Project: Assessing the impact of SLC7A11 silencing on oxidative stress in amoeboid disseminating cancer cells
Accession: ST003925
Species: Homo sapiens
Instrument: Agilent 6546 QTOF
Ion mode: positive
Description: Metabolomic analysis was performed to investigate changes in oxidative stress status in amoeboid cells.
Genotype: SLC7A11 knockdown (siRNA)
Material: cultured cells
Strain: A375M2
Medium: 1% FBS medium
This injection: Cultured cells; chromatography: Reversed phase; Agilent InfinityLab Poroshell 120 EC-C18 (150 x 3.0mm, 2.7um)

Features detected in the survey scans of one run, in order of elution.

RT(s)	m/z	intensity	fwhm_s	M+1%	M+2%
677	386.129	1.0e4	4	-	-
677	1099.178	5.4e3	9	-	-
677	1092.186	5.3e3	11	-	-
678	1038.615	6.8e3	17	-	-
678	1099.529	5.7e3	7	-	-
679	1064.602	6.7e3	10	-	-
679	941.849	5.3e3	9	-	-
680	360.198	1.5e4	4	-	-
680	1022.079	7.8e3	7	-	-
680	1064.523	7.6e3	4	-	-
680	1020.328	6.6e3	7	-	-
680	1061.105	5.7e3	4	-	-
680	1022.329	5.2e3	14	-	-
681	352.124	1.8e4	4	-	-
681	132.079	1.2e4	5	-	-
681	146.059	1.2e4	4	-	-
681	144.080	8.2e3	4	-	-
681	130.064	7.8e3	4	-	-
681	158.082	7.6e3	4	-	-
681	118.064	7.0e3	4	-	-
682	282.890	8.3e3	21	-	-
682	158.967	6.9e3	25	-	-
682	102.942	6.3e3	17	-	-
682	941.995	6.2e3	5	-	-
683	202.923	1.3e4	19	-	-
683	242.915	1.2e4	12	-	-
683	117.930	9.7e3	31	-	-
683	450.807	9.7e3	25	-	-
683	632.782	7.1e3	25	-	-
683	1020.155	6.3e3	6	-	-
683	394.849	5.9e3	11	-	-
683	396.884	5.4e3	8	-	-
683	478.805	5.1e3	5	-	-
684	180.928	2.0e4	33	-	-
684	566.841	1.9e4	13	-	-
684	434.841	1.6e4	21	-	-
684	140.949	1.4e4	10	-	-
684	372.868	1.3e4	12	-	-
684	456.823	1.1e4	17	-	-
684	610.802	1.1e4	10	-	-
684	588.819	9.5e3	32	-	-
684	218.888	9.4e3	31	-	-
684	418.875	8.4e3	14	-	-
684	136.930	8.4e3	16	-	-
684	626.765	8.2e3	12	-	-
684	264.897	7.4e3	11	-	-
684	352.932	6.8e3	9	-	-
684	648.749	6.1e3	10	-	-
684	326.866	6.0e3	8	-	-
684	780.747	5.3e3	10	-	-
685	428.825	2.4e4	31	-	-
685	258.880	9.9e3	18	-	-
685	604.788	9.4e3	16	-	-
685	180.061	5.6e3	7	-	-
685	654.769	5.5e3	6	-	-
685	654.760	5.3e3	7	-	-
686	374.902	1.2e4	34	-	-
686	304.884	8.1e3	12	-	-
686	410.815	7.7e3	9	-	-
686	376.890	7.4e3	18	-	-
686	396.897	5.9e3	7	-	-
686	218.909	5.6e3	16	-	-
686	229.139	5.1e3	7	-	-
686	414.838	5.1e3	7	-	-
687	249.155	7.2e3	12	-	-
687	440.857	5.8e3	19	-	-
688	749.990	1.1e4	5	-	-
688	771.969	1.1e4	4	-	-
688	239.965	9.7e3	25	-	-
688	580.043	8.7e3	4	-	-
688	596.010	8.5e3	5	-	-
688	475.321	7.1e3	28	-	-
688	536.082	6.9e3	4	-	-
688	558.055	6.2e3	4	-	-
689	136.041	8.2e3	4	-	-
689	318.109	7.1e3	5	-	-
689	985.887	5.6e3	6	-	-
690	445.360	2.3e4	4	-	-
690	295.068	7.3e3	6	-	-
692	240.147	1.9e4	5	-	-
692	132.079	1.8e4	5	-	-
692	158.082	1.7e4	5	-	-
692	120.079	1.3e4	6	-	-
692	146.058	1.3e4	5	-	-
692	117.056	1.1e4	4	-	-
692	144.079	9.5e3	5	-	-
693	130.064	2.1e4	5	-	-
693	103.053	1.7e4	5	-	-
693	104.048	9.7e3	5	-	-
693	115.053	9.2e3	4	-	-
693	218.938	8.3e3	35	-	-
693	146.095	7.7e3	5	-	-
693	213.071	7.3e3	4	-	-
694	374.914	5.6e3	16	-	-
700	275.103	1.4e4	5	-	-
700	180.063	8.2e3	4	-	-
700	989.023	7.4e3	11	-	-
700	1075.191	6.9e3	13	-	-
700	1010.634	6.6e3	6	-	-
701	910.443	1.1e4	4	-	-
701	921.999	8.6e3	29	-	-
701	1075.110	8.6e3	13	-	-
701	988.144	7.9e3	4	-	-
701	992.413	7.9e3	7	-	-
701	987.977	7.7e3	8	116	-
701	1170.571	7.4e3	9	-	-
701	1073.023	7.4e3	9	-	-
701	912.290	7.2e3	6	-	-
701	1075.022	7.1e3	14	-	-
701	1168.655	7.0e3	13	-	-
701	1081.710	6.9e3	11	-	-
702	988.232	1.1e4	5	-	-
702	910.599	1.1e4	6	-	-
702	845.629	8.4e3	4	-	-
702	1071.528	8.4e3	9	-	-
702	1071.363	8.2e3	6	-	-
702	992.565	7.8e3	8	-	-
702	1168.572	7.5e3	11	-	-
702	913.748	7.4e3	7	-	-
703	1071.193	1.3e4	8	-	-
703	1071.454	1.2e4	6	-	-
703	345.184	8.1e3	5	-	-
703	1073.448	8.1e3	9	-	-
703	1071.616	7.6e3	8	-	-
703	989.323	7.4e3	8	-	-
704	1081.858	8.5e3	6	-	-
704	1168.495	6.5e3	8	-	-
706	992.484	7.2e3	7	-	-
707	374.902	7.6e3	6	-	-
707	588.819	6.0e3	5	-	-
708	298.867	6.9e3	9	-	-
710	134.069	1.2e4	6	-	-
710	239.086	1.1e4	4	-	-
711	443.186	7.7e3	4	-	-
712	186.056	1.8e4	5	-	-
713	1051.925	1.7e4	6	82	-
713	990.045	1.3e4	5	67	-
713	1205.055	1.1e4	5	-	-
713	1053.301	1.1e4	7	-	-
713	991.158	1.1e4	6	-	-
713	1201.540	1.0e4	8	123	-
713	1124.916	9.6e3	8	-	-
713	1133.385	9.1e3	7	-	-
713	1202.979	9.1e3	4	142	-
713	1204.979	8.5e3	9	-	-
713	1050.690	7.5e3	6	-	-
714	1120.256	2.4e4	7	-	-
714	1050.489	2.4e4	6	47	-
714	1201.841	2.2e4	6	-	-
714	1200.341	2.1e4	4	-	-
714	1201.697	2.1e4	6	-	-
714	1200.270	2.1e4	6	-	-
714	1121.919	2.1e4	7	-	-
714	1200.130	2.1e4	6	-	-
714	1121.653	2.0e4	6	-	-
714	1201.916	2.0e4	6	-	-
714	1200.202	2.0e4	6	-	-
714	1050.364	1.9e4	7	-	-
714	1123.112	1.9e4	8	-	-
714	1201.771	1.9e4	6	-	-
714	1120.120	1.8e4	5	116	-
714	1200.412	1.8e4	7	-	-
714	1120.592	1.8e4	6	97	-
714	1050.299	1.8e4	7	-	-
714	1051.801	1.8e4	6	-	-
714	1292.444	1.8e4	5	-	-
714	1122.053	1.8e4	6	87	-
714	1203.414	1.7e4	6	42	-
714	1050.553	1.7e4	6	72	-
714	1050.113	1.7e4	6	84	-
714	1292.599	1.7e4	10	-	-
714	1199.985	1.7e4	4	117	-
714	1050.430	1.6e4	6	52	-
714	1050.240	1.6e4	6	-	-
714	1053.111	1.6e4	5	-	-
714	1200.055	1.5e4	6	107	-
714	1123.321	1.5e4	8	71	-
714	1123.250	1.5e4	6	-	-
714	1201.562	1.5e4	8	84	-
714	1121.519	1.5e4	8	146	-
714	1120.053	1.5e4	7	159	-
714	1203.344	1.4e4	8	-	-
714	1050.176	1.4e4	8	81	-
714	1292.750	1.4e4	5	-	-
714	988.754	1.4e4	6	-	-
714	1123.385	1.4e4	7	-	-
714	1120.649	1.4e4	7	-	-
714	1203.548	1.4e4	9	-	-
714	1292.364	1.3e4	4	-	-
714	1123.455	1.3e4	7	100	-
714	1203.627	1.3e4	4	-	-
714	1294.445	1.2e4	6	-	-
714	1202.199	1.2e4	8	94	-
714	1051.983	1.2e4	9	-	-
714	1124.719	1.2e4	9	-	-
714	1295.754	1.2e4	6	-	-
714	1052.054	1.2e4	6	99	-
714	1050.318	1.2e4	7	-	-
714	1053.357	1.1e4	9	98	-
714	1200.628	1.1e4	7	-	-
714	1122.847	1.1e4	9	182	-
714	1123.268	1.1e4	7	-	-
714	991.230	1.1e4	6	-	-
714	1121.454	1.0e4	8	220	-
714	1294.138	9.9e3	9	-	-
714	1124.788	9.7e3	9	67	-
714	1201.486	9.6e3	4	178	-
714	1200.698	9.5e3	7	-	-
714	1292.294	9.5e3	4	-	-
714	988.815	9.2e3	6	-	-
714	1295.974	9.0e3	5	-	-
714	1126.053	8.9e3	8	-	-
714	1054.547	8.9e3	6	-	-
714	1064.108	8.9e3	6	-	-
714	1200.151	8.8e3	7	219	-
714	1124.181	8.5e3	5	169	-
714	1134.983	8.4e3	8	-	-
714	1133.579	8.3e3	5	-	-
714	1063.984	8.3e3	5	-	-
714	1136.374	8.1e3	5	-	-
714	1126.179	7.8e3	6	-	-
714	1131.987	7.4e3	5	-	-
714	1053.417	7.3e3	8	-	-
714	1206.341	7.3e3	6	-	-
714	1136.586	7.2e3	6	-	-
714	1132.190	6.7e3	7	-	-
714	1055.861	6.7e3	8	-	-
715	1121.719	2.0e4	8	39	-
715	1051.675	2.0e4	6	45	-
715	1051.741	2.0e4	7	-	-
715	1121.988	1.8e4	7	73	-
715	1053.048	1.7e4	8	-	-
715	1201.627	1.7e4	7	88	-
715	1052.989	1.7e4	7	-	-
715	1051.613	1.7e4	8	-	-
715	1051.862	1.6e4	6	87	-
715	1123.126	1.6e4	8	-	-
715	1292.520	1.6e4	6	-	-
715	1124.583	1.5e4	6	-	-
715	1053.176	1.5e4	7	74	-
715	988.638	1.4e4	7	-	-
715	988.579	1.3e4	7	-	-
715	1203.270	1.2e4	7	-	-
715	1134.925	1.2e4	4	-	-
715	988.458	1.2e4	8	-	-
715	988.527	1.1e4	7	-	-
715	1292.675	1.1e4	7	-	-
715	1119.983	1.1e4	6	264	-
715	988.689	1.1e4	6	-	-
715	989.989	1.0e4	6	-	-
715	989.808	1.0e4	5	-	-
715	1134.854	1.0e4	5	-	-
715	1054.491	9.9e3	7	91	-
715	1204.696	9.6e3	8	-	-
715	1123.648	9.5e3	7	-	-
715	1294.069	9.4e3	6	-	-
715	1055.669	9.3e3	8	-	-
715	1295.908	9.2e3	5	-	-
715	1203.500	9.2e3	9	-	-
715	1131.857	9.1e3	8	-	-
715	1123.585	8.9e3	5	-	-
715	1133.518	8.8e3	6	-	-
715	1135.107	8.6e3	5	-	-
715	1133.644	8.4e3	4	-	-
715	1203.057	8.4e3	6	155	-
715	1063.857	8.1e3	6	-	-
715	1292.221	7.7e3	5	-	-
715	1125.989	7.7e3	11	-	-
715	1066.609	7.6e3	8	-	-
715	1066.673	7.3e3	5	-	-
715	1066.485	7.0e3	8	-	-
715	1133.451	6.8e3	8	-	-
716	1120.186	1.9e4	7	104	-
716	1120.537	1.2e4	6	-	-
716	1053.239	1.1e4	7	82	-
716	1123.335	1.0e4	8	-	-
716	1294.375	8.7e3	8	-	-
716	1053.127	8.2e3	7	-	-
716	1122.010	8.1e3	6	-	-
716	1209.131	7.9e3	8	-	-
716	1064.013	7.7e3	6	-	-
717	244.154	2.2e4	4	-	-
717	1209.269	8.3e3	7	-	-
718	969.493	6.4e3	4	-	-
720	279.116	8.6e3	9	-	-
720	443.185	7.6e3	7	-	-
721	130.063	1.2e4	5	-	-
721	1027.618	6.3e3	7	-	-
721	1203.675	5.4e3	7	-	-
722	372.149	2.4e4	5	-	-
722	103.053	1.6e4	5	-	-
722	335.094	1.4e4	5	-	-
722	146.094	7.6e3	4	-	-
723	104.048	1.1e4	4	-	-
726	198.938	7.5e3	24	-	-
727	1138.686	5.5e3	5	-	-
728	588.818	5.7e3	11	-	-
729	954.631	7.2e3	8	-	-
730	331.205	1.5e4	14	-	-
732	868.128	8.0e3	7	-	-
733	328.328	2.1e4	5	-	-
733	1104.612	6.5e3	7	-	-
734	934.754	8.0e3	10	-	-
735	922.002	8.5e3	24	-	-
735	1012.566	8.0e3	11	-	-
735	869.555	7.0e3	6	-	-
735	934.847	6.6e3	5	-	-
736	934.685	8.2e3	7	-	-
736	934.833	8.1e3	11	-	-
736	936.604	7.4e3	11	-	-
736	1012.902	7.0e3	9	-	-
736	936.516	6.4e3	7	-	-
737	916.527	1.6e4	5	-	-
737	916.453	1.4e4	9	-	-
737	994.731	7.1e3	7	-	-
737	921.990	6.9e3	9	-	-
737	1191.179	6.8e3	4	-	-
737	878.633	6.7e3	7	-	-
737	1104.537	6.5e3	13	-	-
737	937.902	6.3e3	6	-	-
738	992.655	1.7e4	7	-	-
738	992.731	1.4e4	6	-	-
738	992.570	1.3e4	5	-	-
738	992.986	1.3e4	4	-	-
738	916.604	1.3e4	7	-	-
738	1082.803	1.2e4	6	-	-
738	982.320	1.0e4	6	-	-
738	851.059	9.6e3	5	-	-
738	1082.895	8.6e3	8	-	-
738	851.130	8.5e3	4	-	-
738	1083.083	8.4e3	8	-	-
738	1083.253	8.3e3	6	-	-
738	1084.885	8.2e3	5	-	-
738	994.651	7.5e3	5	-	-
738	992.410	7.4e3	5	-	-
738	1012.648	7.3e3	12	-	-
738	999.813	7.1e3	8	-	-
738	1000.561	7.1e3	9	-	-
739	377.213	2.3e4	5	-	-
739	916.375	1.2e4	6	-	-
739	992.483	1.2e4	9	139	-
739	850.992	9.3e3	5	-	-
739	916.223	9.0e3	6	-	-
739	1082.708	8.7e3	9	-	-
739	994.401	8.3e3	7	-	-
739	918.136	7.2e3	6	-	-
739	1022.650	6.7e3	5	-	-
739	984.490	6.0e3	6	-	-
739	998.159	6.0e3	7	-	-
740	1003.239	8.7e3	8	-	-
740	180.928	8.1e3	24	-	-
740	918.213	7.3e3	5	-	-
741	1003.319	7.9e3	5	-	-
743	460.284	1.9e4	4	-	-
743	482.266	1.5e4	4	-	-
743	1026.322	1.5e4	11	130	-
743	1042.032	1.2e4	9	113	-
743	1026.224	1.1e4	20	149	-
743	1174.911	8.9e3	6	-	-
744	1040.027	2.3e4	13	67	-
744	1280.532	2.0e4	12	-	-
744	1042.324	1.9e4	12	-	-
744	229.138	1.7e4	4	-	-
744	1140.474	1.5e4	16	131	-
744	1305.148	1.4e4	14	-	-
744	945.842	1.4e4	13	-	-
744	933.661	1.4e4	13	-	-
744	1136.698	1.4e4	13	-	-
744	1321.900	1.3e4	13	-	-
744	1040.629	1.2e4	8	-	-
744	1043.719	1.2e4	10	73	-
744	949.200	1.1e4	8	-	-
744	931.300	1.1e4	8	-	-
744	1321.786	1.0e4	20	91	-
744	1485.029	1.0e4	9	83	-
744	1463.335	9.6e3	6	-	-
744	1162.683	9.5e3	11	-	-
744	1162.238	9.5e3	11	115	-
744	935.202	9.3e3	6	-	-
744	1281.051	9.3e3	10	-	-
744	1046.017	9.2e3	9	-	-
744	1485.883	7.6e3	21	-	-
745	1299.655	2.5e4	11	116	-
745	1277.409	2.4e4	12	96	-
745	1155.362	2.4e4	14	120	-
745	931.482	2.3e4	11	-	-
745	931.755	2.2e4	11	-	-
745	1022.132	2.2e4	11	39	-
745	1158.019	2.1e4	8	-	-
745	1138.141	2.0e4	11	168	-
745	931.847	2.0e4	12	-	-
745	852.277	2.0e4	7	-	-
745	1280.405	1.9e4	11	91	-
745	1042.425	1.9e4	13	-	-
745	1299.529	1.9e4	11	131	-
745	1300.280	1.9e4	12	-	-
745	1026.525	1.8e4	10	73	-
745	931.937	1.8e4	10	51	-
745	1459.894	1.8e4	8	63	-
745	1460.755	1.7e4	12	-	-
